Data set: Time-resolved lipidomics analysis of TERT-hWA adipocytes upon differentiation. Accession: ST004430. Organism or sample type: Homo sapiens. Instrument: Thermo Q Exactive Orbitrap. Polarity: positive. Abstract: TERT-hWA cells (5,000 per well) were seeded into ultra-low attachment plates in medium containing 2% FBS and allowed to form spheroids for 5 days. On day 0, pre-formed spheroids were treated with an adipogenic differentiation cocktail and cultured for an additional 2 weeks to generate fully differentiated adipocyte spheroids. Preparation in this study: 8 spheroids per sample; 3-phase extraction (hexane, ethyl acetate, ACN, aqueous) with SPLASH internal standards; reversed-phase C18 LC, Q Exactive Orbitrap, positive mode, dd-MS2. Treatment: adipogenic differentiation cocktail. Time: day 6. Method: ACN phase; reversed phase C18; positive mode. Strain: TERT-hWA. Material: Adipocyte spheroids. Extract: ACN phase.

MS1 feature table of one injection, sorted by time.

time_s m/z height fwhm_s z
327 337.314 2.9e4 40 -
330 262.253 3.7e4 363 -
330 691.418 2.8e4 24 -
333 328.321 1.1e5 38 -
333 432.241 4.9e4 77 -
333 798.592 3.9e4 16 -
333 464.395 3.7e4 51 -
333 314.305 3.0e4 24 -
333 902.753 2.7e4 22 -
335 413.295 6.2e4 70 -
335 819.517 4.6e4 38 -
335 486.798 3.5e4 59 -
335 554.785 3.3e4 19 -
338 391.311 1.2e5 64 -
338 391.319 4.2e4 67 -
338 436.383 4.0e4 32 -
338 299.258 3.8e4 19 -
338 251.164 3.5e4 45 -
341 504.859 1.4e5 377 -
341 478.353 7.2e4 75 -
341 473.322 6.6e4 75 -
341 481.255 6.5e4 19 -
341 392.267 5.1e4 38 -
341 362.327 4.8e4 96 -
341 261.149 4.5e4 27 -
341 330.264 4.2e4 115 -
341 524.395 4.2e4 24 -
341 336.238 3.8e4 118 -
341 404.265 3.7e4 246 -
341 269.175 3.6e4 30 -
341 474.380 3.2e4 21 -
341 413.230 2.6e4 40 -
343 436.374 1.2e5 75 -
343 360.851 5.4e4 481 -
343 536.803 4.4e4 337 -
343 436.303 4.0e4 48 -
343 385.873 3.7e4 190 -
343 507.369 3.6e4 45 -
343 606.788 3.6e4 43 -
343 310.913 3.2e4 51 -
343 330.301 3.2e4 40 -
343 322.295 3.0e4 62 -
343 253.142 3.0e4 29 -
346 431.238 1.5e5 83 -
346 436.400 1.4e5 16 -
346 426.842 1.3e5 483 1
346 373.070 4.3e4 468 -
346 420.260 3.9e4 32 -
346 406.244 3.7e4 288 -
346 834.765 3.6e4 64 -
346 280.212 3.6e4 131 -
346 278.269 3.3e4 69 -
349 358.854 1.4e5 502 -
349 472.436 1.3e5 11 -
349 430.390 1.2e5 16 -
349 461.364 1.2e5 11 -
349 444.405 1.0e5 16 -
349 391.306 9.4e4 59 -
349 562.818 8.5e4 382 1
349 458.421 8.3e4 16 -
349 871.562 8.1e4 46 -
349 418.810 4.0e4 91 -
349 317.886 3.9e4 190 -
351 630.805 7.1e4 283 -
351 368.872 4.1e4 11 -
351 504.322 3.3e4 38 -
351 283.190 3.2e4 48 -
351 479.337 3.0e4 27 -
354 546.343 1.2e5 54 -
354 498.262 7.7e4 45 -
354 750.794 6.3e4 323 -
354 568.325 6.1e4 51 -
354 428.839 4.5e4 411 -
354 294.264 3.1e4 112 -
357 401.342 8.3e4 11 -
357 518.376 7.8e4 56 -
360 490.345 1.2e5 51 1
360 546.408 1.2e5 54 -
360 532.392 9.9e4 54 -
360 478.411 7.6e4 51 -
360 427.282 5.3e4 70 -
360 766.779 5.0e4 291 -
360 371.101 4.9e4 62 -
360 461.309 4.4e4 46 -
360 1103.623 4.4e4 11 -
360 348.238 3.6e4 32 -
360 307.857 3.1e4 329 -
360 688.763 3.0e4 61 -
360 272.945 2.9e4 43 -
362 563.370 1.1e5 51 -
362 405.300 7.3e4 62 -
362 484.801 5.0e4 478 -
362 496.827 4.0e4 352 -
362 506.210 3.2e4 19 -
365 420.369 1.2e5 64 -
365 583.295 5.2e4 51 -
365 576.845 3.4e4 67 -
367 955.570 5.3e4 16 -
370 547.411 4.2e4 45 -
370 430.842 3.8e4 16 -
